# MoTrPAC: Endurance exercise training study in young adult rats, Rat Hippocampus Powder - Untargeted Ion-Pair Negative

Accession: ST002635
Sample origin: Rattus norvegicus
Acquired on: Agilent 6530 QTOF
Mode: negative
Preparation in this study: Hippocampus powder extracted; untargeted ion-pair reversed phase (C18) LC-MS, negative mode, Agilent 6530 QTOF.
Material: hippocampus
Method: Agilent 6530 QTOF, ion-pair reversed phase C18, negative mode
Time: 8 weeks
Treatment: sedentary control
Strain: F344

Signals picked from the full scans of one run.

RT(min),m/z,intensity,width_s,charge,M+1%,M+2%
16.47,931.528,1.1e3,33,-,-,-
16.47,396.146,1.1e3,53,-,-,-
16.47,1048.519,9.3e2,8,-,-,-
16.48,861.505,2.2e3,8,-,-,-
16.48,1038.018,1.7e3,69,-,-,-
16.48,913.580,1.1e3,12,1,61,-
16.48,901.590,9.9e2,24,-,-,-
16.50,511.017,1.0e3,10,-,-,-
16.50,468.286,9.3e2,13,-,-,-
16.52,575.378,1.2e3,6,-,-,-
16.52,269.249,1.0e3,7,-,-,-
16.53,1157.989,1.9e3,10,2,115,-
16.53,1136.501,1.1e3,11,2,130,-
16.53,852.502,1.1e3,23,-,-,-
16.55,1115.499,2.8e3,10,2,138,-
16.55,862.508,1.5e3,8,-,-,-
16.57,1083.024,3.0e3,10,2,123,-
16.57,1094.016,1.5e3,11,2,172,-
16.57,748.482,1.2e3,12,1,46,-
16.58,1095.016,1.2e3,10,-,-,-
16.58,527.311,1.2e3,7,1,44,-
16.60,794.583,1.5e3,15,-,-,-
16.60,826.490,1.2e3,29,-,-,-
16.60,466.327,1.1e3,10,-,-,-
16.60,402.297,1.1e3,41,-,-,-
16.60,492.318,1.1e3,10,-,-,-
16.62,459.327,1.5e3,6,-,-,-
16.62,283.265,1.0e3,21,-,-,-
16.62,571.372,9.7e2,12,-,-,-
16.63,878.558,1.8e3,41,-,-,-
16.63,900.591,1.1e3,23,-,-,-
16.63,881.521,1.0e3,34,-,-,-
16.63,636.008,9.5e2,18,-,-,-
16.65,762.579,1.6e3,5,-,-,-
16.67,572.313,1.1e3,10,-,-,-
16.67,797.553,1.0e3,29,-,-,-
16.68,1076.498,1.3e3,24,-,-,-
16.70,852.503,1.2e3,35,-,-,-
16.72,417.322,2.7e3,7,-,-,-
16.72,316.921,1.9e3,13,-,-,-
16.72,835.513,1.0e3,23,1,78,-
16.72,935.559,9.9e2,23,-,-,-
16.72,998.744,9.5e2,59,-,-,-
16.73,823.600,2.5e3,11,-,-,-
16.73,847.523,2.1e3,41,-,-,-
16.75,545.282,1.6e3,14,-,-,-
16.75,889.516,9.6e2,8,-,-,-
16.77,544.281,2.2e3,36,-,-,-
16.78,209.949,2.0e3,33,-,-,-
16.78,312.172,1.3e3,33,-,-,-
16.78,904.562,1.1e3,27,-,-,-
16.78,141.017,1.0e3,18,-,-,-
16.78,850.531,9.5e2,19,-,-,-
16.80,1005.007,9.2e2,19,-,-,-
16.82,458.331,2.4e3,6,-,-,-
16.82,879.519,1.7e3,44,-,-,-
16.82,886.584,1.6e3,10,-,-,-
16.82,848.523,1.3e3,20,-,-,-
16.82,1161.476,1.1e3,59,1,53,-
16.83,886.572,1.9e3,29,-,-,-
16.83,891.536,1.4e3,44,-,-,-
16.83,765.498,9.3e2,11,-,-,-
16.85,706.549,1.3e3,24,-,-,-
16.87,928.535,1.5e3,21,1,61,-
16.87,933.541,1.3e3,23,-,-,-
16.87,991.521,1.3e3,40,-,-,-
16.87,846.545,1.2e3,14,-,-,-
16.87,1133.446,1.2e3,31,1,52,-
16.87,917.545,9.6e2,19,1,57,-
16.88,1130.483,1.8e3,58,-,-,-
16.88,1073.516,1.1e3,12,-,-,-
16.88,963.494,1.1e3,12,-,-,-
16.88,1094.518,1.0e3,10,-,-,-
16.88,1016.733,1.0e3,13,-,-,-
16.90,1083.024,1.5e3,11,2,127,-
16.90,638.983,1.1e3,19,-,-,-
16.92,484.277,1.3e3,18,-,-,-
16.92,830.520,1.0e3,33,-,-,-
16.93,613.384,1.8e3,9,1,26,-
16.93,838.561,1.1e3,17,-,-,-
16.93,1054.230,1.1e3,5,-,-,-
16.93,932.500,9.8e2,20,-,-,-
16.93,1136.500,9.3e2,6,-,-,-
16.95,903.465,1.9e3,8,-,-,-
16.95,734.615,1.5e3,11,-,-,-
16.95,1060.500,1.3e3,9,-,-,-
16.95,713.627,1.1e3,13,-,-,-
16.95,850.536,1.1e3,12,1,83,-
16.97,878.524,2.4e3,11,-,-,-
16.97,626.549,1.6e3,28,-,-,-
16.97,1039.533,1.1e3,8,-,-,-
16.97,750.546,1.1e3,5,-,-,-
16.97,931.529,9.4e2,16,-,-,-
16.98,1018.013,3.1e3,8,2,120,-
16.98,610.410,9.6e2,10,-,-,-
16.98,863.575,9.4e2,20,-,-,-
17.00,620.201,1.3e3,9,-,-,-
17.00,836.533,1.1e3,8,-,-,-
17.00,886.611,1.0e3,5,-,-,-
17.00,781.564,9.5e2,11,-,-,-
17.00,1039.015,9.3e2,11,-,-,-
17.02,729.596,2.6e3,19,-,-,-
17.02,617.225,2.2e3,9,-,-,-
17.02,705.577,1.3e3,9,-,-,-
17.02,889.522,1.2e3,17,-,-,-
17.02,873.776,1.2e3,6,-,-,-
17.02,805.566,1.1e3,19,-,-,-
17.03,529.273,4.2e3,9,1,24,-
17.03,895.772,3.2e3,7,1,60,-
17.03,1030.876,2.8e3,12,1,60,-
17.03,756.498,2.8e3,7,1,40,-
17.03,465.176,2.1e3,8,-,-,-
17.03,774.586,1.9e3,49,-,-,-
17.03,1014.810,1.8e3,7,1,42,-
17.03,359.296,1.8e3,7,-,-,-
17.03,731.536,1.7e3,13,1,58,-
17.03,611.278,1.6e3,10,1,49,-
17.03,639.400,1.4e3,14,1,55,-
17.03,513.230,1.3e3,13,-,-,-
17.03,429.254,1.2e3,8,-,-,-
17.03,977.776,1.1e3,4,-,-,-
17.03,699.229,1.0e3,4,-,-,-
17.03,702.206,9.5e2,5,-,-,-
17.05,535.222,3.6e3,10,-,-,-
17.05,649.527,3.1e3,7,1,59,35
17.05,613.559,3.1e3,10,1,55,24
17.05,614.251,2.7e3,9,-,-,-
17.05,510.253,2.0e3,10,-,-,-
17.05,753.524,1.7e3,6,1,71,-
17.05,1042.840,1.1e3,10,-,-,-
17.07,1011.857,3.6e3,11,1,84,71
17.07,425.276,2.9e3,12,1,45,44
17.07,428.251,2.4e3,10,-,-,-
17.07,652.503,2.3e3,10,1,55,-
17.07,734.508,1.6e3,8,1,64,-
17.07,431.226,1.5e3,7,-,-,-
17.07,538.199,1.4e3,10,-,-,-
17.07,636.425,1.3e3,11,-,-,-
17.07,983.818,1.0e3,12,-,-,-
17.07,696.256,9.9e2,9,-,-,-
17.07,776.595,9.7e2,5,-,-,-
17.07,467.172,9.6e2,8,-,-,-
17.07,693.281,9.5e2,5,-,-,-
17.08,1029.874,3.4e3,14,-,-,-
17.08,947.969,2.0e3,11,1,75,-
17.08,1026.914,1.0e3,10,-,-,-
17.10,826.587,1.2e3,9,-,-,-
17.12,958.963,2.2e3,7,2,99,-
17.12,802.615,1.8e3,15,-,-,-
17.12,898.603,1.0e3,15,-,-,-
17.12,832.558,9.6e2,19,-,-,-
17.13,937.479,2.0e3,11,2,81,-
17.13,957.473,1.5e3,10,2,121,-
17.13,862.569,1.2e3,18,-,-,-
17.13,977.911,1.1e3,8,-,-,-
17.15,948.473,2.3e3,9,-,-,-
17.15,391.284,1.4e3,6,-,-,-
17.17,564.345,3.2e3,7,1,44,-
17.17,394.258,1.5e3,9,-,-,-
17.17,572.313,1.4e3,10,-,-,-
17.17,615.535,1.4e3,8,1,53,-
17.18,1180.502,1.4e3,10,2,76,-
17.18,882.520,1.2e3,11,-,-,-
17.18,1115.519,9.7e2,9,2,136,-
17.20,1159.001,3.6e3,11,2,100,-
17.20,1137.514,2.3e3,10,2,125,-
17.20,1105.038,2.2e3,8,2,132,-
17.20,978.916,9.3e2,7,-,-,-
17.22,743.644,1.8e3,19,-,-,-
17.23,446.332,4.3e3,7,1,41,-
17.23,531.308,1.2e3,4,-,-,-
17.23,733.547,1.1e3,38,-,-,-
17.23,734.545,9.5e2,10,-,-,-
17.25,819.592,4.0e3,41,-,-,-
17.25,819.632,2.7e3,9,-,-,-
17.25,957.633,2.1e3,34,-,-,-
17.25,861.629,1.7e3,20,-,-,-
17.25,879.563,1.5e3,13,-,-,-
17.25,960.601,1.5e3,9,-,-,-
17.25,913.520,1.1e3,8,-,-,-
17.25,849.590,1.1e3,12,-,-,-
17.25,776.593,1.0e3,10,-,-,-
17.27,1076.028,2.3e3,20,-,-,-
17.27,832.568,1.4e3,17,-,-,-
17.27,834.586,1.3e3,26,-,-,-
17.27,835.651,1.1e3,31,-,-,-
17.27,888.576,1.0e3,12,-,-,-
17.28,472.347,3.6e3,10,-,-,-
17.28,409.311,3.1e3,7,1,31,-
17.28,705.584,2.0e3,20,-,-,-
17.28,848.524,1.1e3,19,-,-,-
17.28,918.551,1.1e3,5,-,-,-
17.28,797.552,9.7e2,7,-,-,-
17.30,473.350,1.9e3,6,-,-,-
17.30,782.558,1.7e3,6,-,-,-
17.32,820.608,2.2e3,16,-,-,-
17.32,835.542,1.5e3,14,-,-,-
17.32,725.623,1.4e3,16,-,-,-
17.32,850.573,1.2e3,20,-,-,-
17.32,557.324,1.2e3,8,-,-,-
17.33,1076.529,2.1e3,20,2,69,-
17.33,859.554,1.6e3,11,-,-,-
17.33,864.498,1.5e3,14,-,-,-
17.33,925.565,1.5e3,20,-,-,-
17.33,863.622,1.2e3,12,-,-,-
17.33,914.574,1.1e3,14,-,-,-
17.33,922.575,1.0e3,19,-,-,-
17.35,1097.033,1.2e3,16,2,66,-
17.35,854.569,1.1e3,19,-,-,-
17.37,944.582,2.6e3,22,-,-,-
17.37,748.608,1.4e3,21,-,-,-
17.37,858.561,1.0e3,8,-,-,-
17.38,958.627,2.1e3,36,-,-,-
17.38,917.558,1.4e3,9,-,-,-
17.38,857.566,1.0e3,20,-,-,-
17.38,779.512,9.3e2,10,-,-,-
17.40,761.582,4.1e3,26,-,-,-
17.40,840.494,1.6e3,5,-,-,-
17.40,963.491,1.4e3,21,1,72,-
17.40,881.521,1.3e3,12,-,-,-
17.41,886.589,2.1e3,26,-,-,-
17.41,910.642,1.2e3,26,-,-,-
17.41,851.546,1.1e3,5,-,-,-
17.41,1098.487,1.1e3,26,-,-,-
17.43,942.586,4.1e3,25,-,-,-
17.43,871.577,2.6e3,23,-,-,-
17.43,861.569,2.1e3,9,-,-,-
17.43,387.027,1.8e3,15,-,-,-
17.43,713.620,1.6e3,32,-,-,-
17.43,837.627,1.1e3,21,-,-,-
17.45,957.640,2.1e3,7,-,-,-
17.45,726.628,1.1e3,9,-,-,-
17.46,763.547,3.4e3,26,-,-,-
17.46,796.554,2.6e3,55,-,-,-
17.46,834.588,1.9e3,5,-,-,-
17.46,838.564,1.8e3,22,-,-,-
17.46,653.599,1.6e3,30,-,-,-
17.46,551.033,1.6e3,12,-,-,-
17.48,861.628,2.2e3,10,-,-,-
